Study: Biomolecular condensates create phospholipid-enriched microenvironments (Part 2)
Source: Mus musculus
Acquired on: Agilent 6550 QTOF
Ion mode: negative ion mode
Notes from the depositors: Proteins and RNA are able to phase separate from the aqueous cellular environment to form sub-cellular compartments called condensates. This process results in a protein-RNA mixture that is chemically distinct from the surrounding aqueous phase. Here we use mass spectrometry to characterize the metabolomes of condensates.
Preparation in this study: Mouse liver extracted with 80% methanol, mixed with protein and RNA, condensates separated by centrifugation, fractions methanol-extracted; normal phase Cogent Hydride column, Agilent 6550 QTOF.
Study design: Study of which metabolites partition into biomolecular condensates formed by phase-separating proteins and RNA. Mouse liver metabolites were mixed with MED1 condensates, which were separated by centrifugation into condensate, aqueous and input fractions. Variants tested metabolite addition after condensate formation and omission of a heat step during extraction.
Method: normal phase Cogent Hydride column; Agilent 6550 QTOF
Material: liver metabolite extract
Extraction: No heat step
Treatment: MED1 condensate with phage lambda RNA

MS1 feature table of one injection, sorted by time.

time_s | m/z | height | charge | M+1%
13 | 823.994 | 3.1e3 | - | -
19 | 1044.933 | 2.5e3 | - | -
22 | 888.935 | 3.7e3 | - | -
23 | 1138.917 | 3.1e3 | - | -
23 | 938.930 | 3.1e3 | - | -
25 | 1088.921 | 2.1e3 | - | -
26 | 788.941 | 2.6e3 | - | -
27 | 1026.953 | 3.2e3 | - | -
29 | 1265.981 | 2.3e3 | - | -
30 | 1094.927 | 2.1e3 | - | -
37 | 172.999 | 3.9e4 | - | -
37 | 160.025 | 3.8e4 | - | -
37 | 356.009 | 3.8e4 | - | -
37 | 102.020 | 3.0e4 | - | -
38 | 121.030 | 4.4e4 | - | -
38 | 174.041 | 3.3e4 | - | -
38 | 286.998 | 3.1e4 | - | -
38 | 139.002 | 3.1e4 | - | -
38 | 374.009 | 2.8e4 | - | -
38 | 347.066 | 2.7e4 | - | -
38 | 395.995 | 2.7e4 | - | -
39 | 537.636 | 3.8e4 | - | -
39 | 316.534 | 3.5e4 | - | -
39 | 331.036 | 3.3e4 | - | -
39 | 258.477 | 2.8e4 | - | -
39 | 126.905 | 2.6e4 | - | -
39 | 225.002 | 2.4e4 | - | -
39 | 698.010 | 2.4e4 | - | -
39 | 301.005 | 2.3e4 | - | -
40 | 242.988 | 4.0e4 | - | -
40 | 132.031 | 2.6e4 | - | -
40 | 190.998 | 2.2e4 | - | -
40 | 319.002 | 2.0e4 | - | -
40 | 384.012 | 2.0e4 | - | -
41 | 359.000 | 3.7e4 | - | -
41 | 259.001 | 3.5e4 | - | -
41 | 331.024 | 3.5e4 | - | -
41 | 393.011 | 3.2e4 | - | -
41 | 330.002 | 2.8e4 | - | -
41 | 129.056 | 2.4e4 | - | -
